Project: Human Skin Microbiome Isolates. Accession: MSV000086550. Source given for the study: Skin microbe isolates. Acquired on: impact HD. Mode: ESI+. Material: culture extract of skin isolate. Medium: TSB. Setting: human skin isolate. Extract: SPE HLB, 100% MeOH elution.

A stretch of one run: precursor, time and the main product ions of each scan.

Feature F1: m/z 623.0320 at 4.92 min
125.9687 (4), 269.9255 (5), 274.9211 (4), 287.9353 (5), 289.9325 (9), 290.9155 (5), 291.9268 (5), 311.9361 (4), 329.9495 (5), 331.9447 (14), 333.9415 (4), 351.9512 (10), 353.9469 (4), 373.9578 (5), 393.9644 (24), 395.9603 (5), 413.9716 (16), 415.9669 (14), 455.9837 (22), 457.9785 (6), 475.9896 (24), 477.9848 (36), 478.9863 (4), 540.0038 (100), 541.0076 (10), 558.0154 (31), 559.0186 (4), 623.0316 (89)

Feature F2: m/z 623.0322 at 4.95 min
125.9689 (4), 269.9244 (5), 287.9364 (5), 289.9322 (9), 290.9161 (4), 291.9272 (5), 309.9408 (4), 311.9397 (4), 329.9490 (5), 331.9448 (14), 333.9387 (5), 349.9561 (4), 351.9533 (10), 353.9473 (5), 373.9575 (4), 393.9643 (24), 395.9597 (5), 413.9705 (15), 415.9664 (15), 455.9834 (23), 457.9790 (6), 475.9894 (25), 477.9858 (39), 478.9838 (5), 540.0040 (100), 541.0049 (12), 558.0145 (33), 623.0314 (93)

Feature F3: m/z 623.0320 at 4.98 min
125.9686 (4), 269.9244 (6), 287.9355 (5), 289.9331 (8), 290.9159 (5), 291.9271 (5), 311.9380 (4), 329.9487 (5), 331.9447 (14), 333.9401 (5), 351.9526 (10), 353.9469 (6), 373.9581 (5), 393.9644 (25), 395.9593 (4), 413.9710 (17), 415.9679 (14), 455.9834 (22), 457.9799 (7), 475.9906 (25), 477.9854 (38), 478.9819 (4), 540.0041 (100), 541.0075 (10), 558.0150 (34), 623.0319 (95)

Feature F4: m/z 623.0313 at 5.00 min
125.9683 (4), 269.9244 (5), 287.9373 (6), 289.9318 (8), 290.9157 (5), 291.9275 (5), 311.9378 (4), 329.9497 (5), 331.9447 (15), 333.9396 (4), 351.9518 (11), 352.9393 (4), 353.9482 (5), 373.9568 (5), 393.9639 (26), 395.9597 (5), 411.9752 (4), 413.9712 (16), 415.9672 (14), 455.9822 (22), 457.9792 (7), 475.9899 (26), 477.9847 (42), 478.9827 (4), 540.0039 (99), 541.0073 (12), 558.0150 (37), 623.0312 (100)

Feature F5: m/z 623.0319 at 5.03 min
125.9686 (4), 269.9243 (5), 287.9372 (5), 289.9323 (9), 290.9158 (5), 291.9288 (4), 329.9471 (4), 331.9444 (14), 333.9395 (4), 351.9528 (10), 353.9464 (5), 373.9572 (5), 391.9680 (4), 393.9641 (24), 395.9616 (4), 413.9714 (15), 415.9674 (13), 455.9829 (19), 457.9803 (7), 475.9897 (23), 477.9853 (40), 478.9857 (4), 540.0038 (100), 541.0067 (10), 558.0156 (34), 623.0321 (91)

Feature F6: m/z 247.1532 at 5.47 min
83.0321 (6), 98.0335 (13), 103.0274 (6), 107.0338 (7), 120.0579 (35), 124.0633 (100), 148.0673 (13), 153.0452 (8), 154.0528 (27), 155.0555 (6), 165.0933 (9)

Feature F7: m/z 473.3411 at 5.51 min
130.9812 (3), 148.9909 (3), 251.0334 (10), 307.1006 (7), 363.1580 (3), 473.3396 (100)

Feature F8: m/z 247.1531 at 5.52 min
98.0348 (8), 107.0374 (5), 120.0569 (24), 124.0642 (100), 125.0673 (8), 148.0656 (28), 148.9921 (5), 154.0529 (17), 245.1125 (6)

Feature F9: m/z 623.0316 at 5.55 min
125.9692 (5), 269.9252 (6), 274.9193 (4), 287.9356 (5), 289.9319 (9), 290.9168 (4), 291.9266 (5), 309.9416 (4), 311.9384 (4), 329.9485 (5), 331.9447 (13), 333.9411 (5), 351.9520 (10), 353.9493 (4), 373.9575 (5), 393.9639 (26), 395.9604 (5), 413.9695 (16), 415.9662 (15), 455.9828 (23), 457.9793 (7), 475.9911 (22), 477.9850 (40), 478.9865 (4), 540.0037 (100), 541.0077 (10), 558.0149 (33), 623.0311 (89)

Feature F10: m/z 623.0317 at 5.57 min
125.9690 (4), 269.9257 (5), 287.9366 (5), 289.9314 (9), 290.9161 (6), 291.9286 (5), 311.9375 (4), 329.9496 (4), 331.9450 (14), 333.9402 (4), 349.9558 (4), 351.9524 (10), 353.9479 (5), 373.9561 (5), 393.9647 (26), 395.9608 (5), 413.9708 (15), 415.9664 (14), 455.9829 (20), 457.9774 (6), 475.9889 (25), 477.9853 (39), 478.9820 (4), 540.0039 (100), 541.0074 (10), 558.0145 (31), 623.0313 (93)

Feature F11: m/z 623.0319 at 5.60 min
125.9695 (4), 245.9239 (4), 269.9239 (6), 287.9370 (4), 289.9324 (8), 290.9174 (5), 309.9416 (4), 311.9393 (4), 329.9507 (4), 331.9450 (12), 333.9403 (4), 351.9519 (10), 353.9480 (6), 373.9576 (4), 393.9637 (27), 395.9583 (4), 411.9769 (4), 413.9711 (16), 415.9663 (16), 455.9829 (20), 457.9784 (7), 475.9895 (22), 477.9859 (39), 478.9817 (4), 540.0040 (100), 541.0053 (10), 558.0145 (33), 623.0316 (90)

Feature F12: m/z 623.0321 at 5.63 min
125.9684 (4), 269.9248 (5), 287.9349 (5), 289.9330 (8), 290.9168 (4), 291.9269 (4), 311.9367 (4), 329.9489 (4), 331.9445 (13), 333.9421 (4), 351.9533 (10), 352.9361 (4), 353.9467 (5), 373.9578 (5), 391.9692 (4), 393.9631 (25), 395.9598 (5), 413.9711 (15), 415.9668 (13), 455.9835 (19), 457.9783 (7), 475.9902 (23), 477.9848 (39), 540.0035 (96), 541.0067 (9), 558.0148 (34), 559.0172 (4), 623.0311 (100)

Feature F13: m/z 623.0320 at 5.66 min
125.9684 (5), 269.9242 (5), 287.9369 (5), 289.9312 (7), 290.9165 (4), 291.9271 (5), 309.9427 (4), 329.9495 (5), 331.9441 (12), 333.9411 (4), 351.9527 (10), 352.9384 (4), 353.9486 (4), 373.9561 (5), 393.9640 (26), 395.9592 (4), 413.9710 (15), 415.9672 (12), 455.9819 (22), 457.9805 (7), 475.9900 (25), 477.9852 (40), 478.9843 (4), 540.0036 (100), 541.0076 (12), 558.0143 (35), 623.0316 (96)

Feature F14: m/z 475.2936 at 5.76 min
91.0284 (1), 147.0969 (2), 148.0981 (1), 174.9979 (2), 251.0338 (100), 251.0912 (1), 252.0378 (13), 253.0346 (1), 269.0450 (3), 307.0988 (86), 308.1015 (15), 309.1021 (2), 325.1107 (2), 363.1634 (52), 364.1675 (14), 365.1710 (2), 419.2306 (3), 473.3181 (1)

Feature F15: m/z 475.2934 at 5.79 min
147.0949 (3), 225.0336 (1), 251.0337 (100), 252.0360 (16), 269.0471 (4), 307.0990 (76), 308.1032 (11), 309.1057 (2), 325.1075 (3), 363.1642 (67), 364.1673 (17), 365.1747 (2), 419.2279 (3), 473.3274 (2)

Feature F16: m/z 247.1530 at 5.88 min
70.0355 (7), 98.0173 (5), 107.0368 (10), 120.0584 (16), 124.0640 (100), 125.0640 (7), 148.0647 (23), 154.0535 (9), 165.0945 (7)

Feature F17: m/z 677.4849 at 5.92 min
197.0621 (4), 677.4819 (100)

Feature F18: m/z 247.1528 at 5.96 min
107.0355 (8), 120.0566 (13), 124.0639 (100), 125.0648 (5), 148.0652 (20), 154.0553 (11), 165.0946 (12)

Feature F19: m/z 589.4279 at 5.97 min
304.2491 (6), 310.3011 (10), 558.0182 (7), 587.5472 (7), 589.4302 (100)

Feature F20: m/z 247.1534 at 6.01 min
83.0327 (5), 99.0394 (4), 107.0354 (7), 120.0580 (22), 124.0636 (100), 125.0644 (5), 130.9772 (4), 148.0650 (19), 149.0623 (5), 153.0459 (4), 154.0540 (15), 165.0957 (11)

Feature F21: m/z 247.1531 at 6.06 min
83.0323 (4), 98.0343 (7), 103.0283 (4), 107.0353 (5), 120.0572 (14), 124.0637 (100), 125.0661 (8), 148.0658 (24), 153.0452 (6), 154.0528 (12), 165.0931 (10), 172.0928 (3)

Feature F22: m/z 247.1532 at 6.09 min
83.0320 (5), 98.0335 (9), 107.0372 (12), 120.0560 (11), 124.0640 (100), 148.0672 (23), 154.0546 (8), 165.0956 (7)

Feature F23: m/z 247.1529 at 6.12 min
98.0345 (4), 107.0362 (16), 120.0582 (26), 124.0639 (100), 125.0672 (6), 148.0672 (17), 154.0549 (9), 165.0929 (5), 166.1005 (4)

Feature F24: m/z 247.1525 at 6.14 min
98.0393 (3), 107.0358 (10), 120.0564 (14), 124.0640 (100), 148.0661 (17), 154.0573 (7), 165.0954 (6)

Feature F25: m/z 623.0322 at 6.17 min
125.9686 (4), 245.9233 (4), 269.9236 (4), 287.9371 (4), 289.9323 (7), 290.9162 (4), 291.9286 (5), 311.9379 (4), 329.9482 (4), 331.9447 (14), 333.9424 (4), 351.9525 (9), 353.9474 (7), 373.9564 (6), 391.9673 (4), 393.9639 (24), 395.9578 (4), 413.9714 (18), 415.9656 (14), 455.9834 (21), 457.9791 (7), 475.9899 (25), 477.9852 (36), 478.9856 (4), 540.0038 (100), 541.0065 (10), 558.0155 (36), 623.0317 (91)

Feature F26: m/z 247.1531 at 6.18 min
66.0049 (4), 70.0355 (4), 83.0333 (5), 107.0358 (12), 120.0571 (16), 124.0636 (100), 125.0676 (7), 148.0655 (24), 154.0544 (7), 155.0564 (4), 165.0926 (18)

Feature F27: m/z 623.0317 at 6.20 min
269.9261 (5), 274.9193 (4), 287.9361 (6), 289.9322 (8), 290.9170 (6), 291.9272 (5), 311.9384 (4), 329.9475 (4), 331.9440 (13), 333.9415 (4), 351.9521 (12), 353.9482 (6), 371.9590 (4), 373.9560 (5), 393.9636 (25), 395.9594 (5), 413.9719 (15), 415.9672 (14), 455.9834 (20), 457.9785 (8), 475.9908 (23), 477.9852 (38), 478.9798 (4), 540.0036 (100), 541.0051 (9), 558.0161 (30), 559.0178 (4), 623.0314 (86)

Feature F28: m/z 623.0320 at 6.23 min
125.9688 (4), 269.9239 (5), 274.9189 (3), 287.9357 (5), 289.9328 (8), 290.9152 (5), 291.9278 (4), 309.9409 (4), 311.9370 (4), 331.9445 (12), 333.9403 (4), 351.9523 (8), 353.9471 (5), 373.9572 (5), 393.9633 (22), 395.9588 (4), 413.9712 (14), 415.9669 (14), 416.9529 (4), 455.9830 (22), 457.9801 (7), 475.9897 (22), 477.9862 (33), 478.9819 (4), 540.0035 (100), 541.0065 (12), 558.0157 (34), 623.0323 (89)

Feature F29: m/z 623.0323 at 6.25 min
125.9682 (5), 245.9240 (4), 269.9242 (6), 287.9366 (4), 289.9319 (8), 290.9157 (5), 291.9279 (5), 309.9404 (4), 311.9376 (5), 329.9489 (4), 331.9461 (12), 333.9400 (4), 349.9572 (4), 351.9520 (10), 353.9482 (5), 373.9567 (4), 393.9640 (23), 395.9600 (4), 413.9717 (16), 415.9666 (16), 455.9828 (22), 457.9812 (6), 475.9904 (22), 477.9850 (41), 540.0048 (100), 541.0062 (10), 558.0151 (30), 623.0316 (98)

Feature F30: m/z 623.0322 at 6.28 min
125.9686 (5), 287.9374 (6), 289.9319 (8), 290.9169 (5), 291.9284 (4), 311.9382 (4), 329.9489 (4), 331.9456 (12), 333.9400 (4), 349.9565 (4), 351.9528 (8), 352.9365 (4), 353.9478 (5), 373.9577 (5), 393.9642 (22), 395.9615 (4), 413.9713 (15), 415.9678 (14), 455.9838 (19), 457.9797 (7), 475.9904 (25), 477.9855 (38), 478.9881 (4), 540.0049 (100), 541.0065 (9), 558.0159 (30), 559.0165 (4), 623.0322 (90)

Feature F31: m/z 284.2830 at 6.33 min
69.0416 (4), 71.0577 (3), 72.0515 (3), 74.0333 (3), 81.0417 (3), 85.0747 (4), 88.0483 (11), 97.0754 (3), 100.0508 (7), 102.0665 (6), 116.0829 (3), 284.2824 (100)

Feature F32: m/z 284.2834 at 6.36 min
88.0499 (11), 93.0440 (4), 95.0595 (6), 97.0746 (4), 102.0647 (9), 114.0679 (5), 116.0820 (6), 149.1144 (5), 284.2832 (100)

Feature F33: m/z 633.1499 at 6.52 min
357.0580 (3), 631.4640 (8), 633.1507 (100)

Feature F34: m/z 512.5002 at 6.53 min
88.0495 (7), 102.0675 (9), 184.8700 (15), 256.2512 (100), 257.2509 (23), 283.2522 (74), 284.2554 (21), 311.2835 (10), 509.3489 (6), 512.5020 (60)

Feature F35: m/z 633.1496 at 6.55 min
123.0588 (2), 191.0884 (1), 224.0511 (2), 225.0441 (2), 284.9977 (1), 301.0500 (3), 356.0610 (3), 357.0592 (3), 361.0219 (2), 631.4957 (2), 633.1499 (100)

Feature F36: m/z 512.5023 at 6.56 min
228.2159 (10), 256.2512 (100), 257.2528 (19), 274.2614 (13), 283.2514 (87), 284.2584 (12), 311.2818 (6), 371.1552 (5), 457.3303 (5), 509.3148 (5), 512.5016 (57)

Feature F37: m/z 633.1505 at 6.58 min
73.0184 (2), 223.0485 (3), 225.0420 (2), 227.0254 (2), 279.1058 (1), 284.9970 (3), 286.9938 (2), 295.1763 (2), 299.0534 (4), 300.0551 (2), 301.0460 (3), 343.0033 (1), 356.0667 (3), 357.0583 (9), 358.0595 (2), 359.0206 (1), 360.0195 (2), 431.0796 (1), 630.4203 (2), 631.4616 (2), 633.1522 (100)

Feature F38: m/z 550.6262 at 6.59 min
184.8704 (5), 237.0952 (4), 267.1081 (4), 550.6275 (100)

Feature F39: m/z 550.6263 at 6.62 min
179.0503 (3), 249.1286 (3), 298.3354 (4), 389.3300 (3), 547.3465 (3), 548.2136 (3), 548.4131 (3), 550.6269 (100)

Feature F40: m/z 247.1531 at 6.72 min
83.0315 (3), 98.0362 (5), 107.0353 (11), 120.0566 (5), 124.0638 (100), 125.0649 (4), 148.0665 (20), 149.0656 (3), 154.0522 (5), 165.0933 (6), 189.0960 (3)

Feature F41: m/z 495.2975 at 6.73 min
109.0762 (4), 184.8677 (6), 193.0661 (4), 209.0606 (4), 441.2076 (4), 493.3707 (4), 495.2952 (100)

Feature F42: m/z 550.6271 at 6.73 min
90.9511 (3), 97.0413 (2), 184.8742 (3), 193.0666 (2), 298.3339 (2), 494.0089 (3), 548.3579 (2), 550.6268 (100)

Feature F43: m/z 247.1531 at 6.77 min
70.0390 (2), 83.0330 (3), 107.0362 (10), 120.0568 (7), 124.0636 (100), 125.0653 (3), 148.0663 (27), 149.0656 (2), 154.0541 (2), 165.0935 (10)

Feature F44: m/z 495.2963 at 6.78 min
123.0187 (6), 123.0931 (4), 184.8717 (9), 193.0678 (4), 223.0767 (3), 253.1225 (4), 267.1068 (4), 437.2134 (4), 441.2068 (6), 493.2271 (8), 493.3126 (4), 495.2967 (100)

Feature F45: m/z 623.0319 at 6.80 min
204.9577 (4), 269.9263 (6), 287.9378 (5), 289.9314 (6), 291.9278 (4), 309.9414 (4), 311.9379 (4), 329.9495 (4), 331.9445 (12), 333.9421 (5), 351.9522 (10), 353.9469 (6), 373.9566 (5), 391.9678 (4), 393.9644 (26), 395.9594 (5), 413.9709 (17), 415.9659 (14), 455.9838 (20), 457.9801 (7), 475.9897 (21), 477.9848 (41), 540.0039 (100), 541.0055 (10), 558.0147 (30), 559.0187 (4), 623.0318 (96)

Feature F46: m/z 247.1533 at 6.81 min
83.0328 (3), 103.0285 (4), 107.0354 (10), 120.0585 (6), 124.0639 (100), 125.0678 (3), 148.0667 (22), 154.0526 (4), 165.0939 (8)

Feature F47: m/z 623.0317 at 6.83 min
269.9254 (5), 274.9200 (4), 287.9365 (5), 289.9330 (7), 329.9504 (4), 331.9447 (12), 333.9411 (4), 351.9507 (11), 352.9379 (4), 353.9477 (6), 391.9702 (3), 393.9632 (24), 395.9614 (6), 413.9712 (14), 415.9656 (15), 455.9825 (21), 457.9806 (6), 475.9900 (25), 477.9853 (35), 478.9851 (5), 540.0045 (100), 541.0072 (9), 558.0143 (32), 623.0311 (91)

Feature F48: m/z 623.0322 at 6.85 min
125.9690 (4), 269.9238 (6), 274.9204 (4), 287.9366 (5), 289.9330 (8), 290.9166 (4), 291.9262 (4), 311.9384 (4), 329.9489 (4), 331.9442 (15), 333.9423 (6), 349.9562 (4), 351.9529 (8), 352.9360 (4), 353.9491 (5), 393.9645 (26), 395.9600 (5), 413.9711 (16), 415.9672 (14), 455.9828 (23), 457.9795 (6), 475.9892 (22), 477.9867 (39), 540.0042 (100), 541.0067 (9), 558.0148 (32), 559.0187 (4), 623.0324 (81)

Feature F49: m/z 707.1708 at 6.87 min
169.0259 (2), 184.8710 (2), 193.0676 (2), 209.0622 (2), 223.0514 (2), 285.0053 (2), 286.0022 (2), 299.0578 (3), 300.0470 (2), 301.0565 (2), 311.2836 (3), 357.0629 (4), 359.0295 (2), 361.0177 (3), 705.3929 (2), 705.4648 (2), 705.5224 (3), 707.1697 (100)

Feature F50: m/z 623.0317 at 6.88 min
248.9664 (4), 269.9235 (5), 274.9197 (4), 287.9362 (6), 289.9314 (8), 290.9165 (5), 291.9265 (6), 309.9427 (4), 311.9381 (5), 329.9484 (5), 331.9442 (11), 333.9395 (4), 351.9507 (9), 353.9476 (5), 373.9564 (4), 393.9645 (23), 395.9621 (4), 413.9716 (16), 415.9655 (16), 455.9824 (19), 457.9793 (7), 475.9896 (24), 477.9854 (38), 478.9827 (4), 540.0035 (100), 541.0070 (10), 558.0146 (32), 623.0322 (88)

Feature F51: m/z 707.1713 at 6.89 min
167.0354 (1), 184.8704 (1), 223.0481 (1), 299.0500 (1), 301.0506 (2), 343.0193 (1), 355.0582 (3), 356.0613 (2), 357.0564 (3), 359.0230 (1), 361.0167 (2), 431.0841 (2), 551.3341 (1), 607.3948 (1), 704.5327 (1), 705.3819 (2), 705.4554 (1), 705.5146 (3), 707.1704 (100)
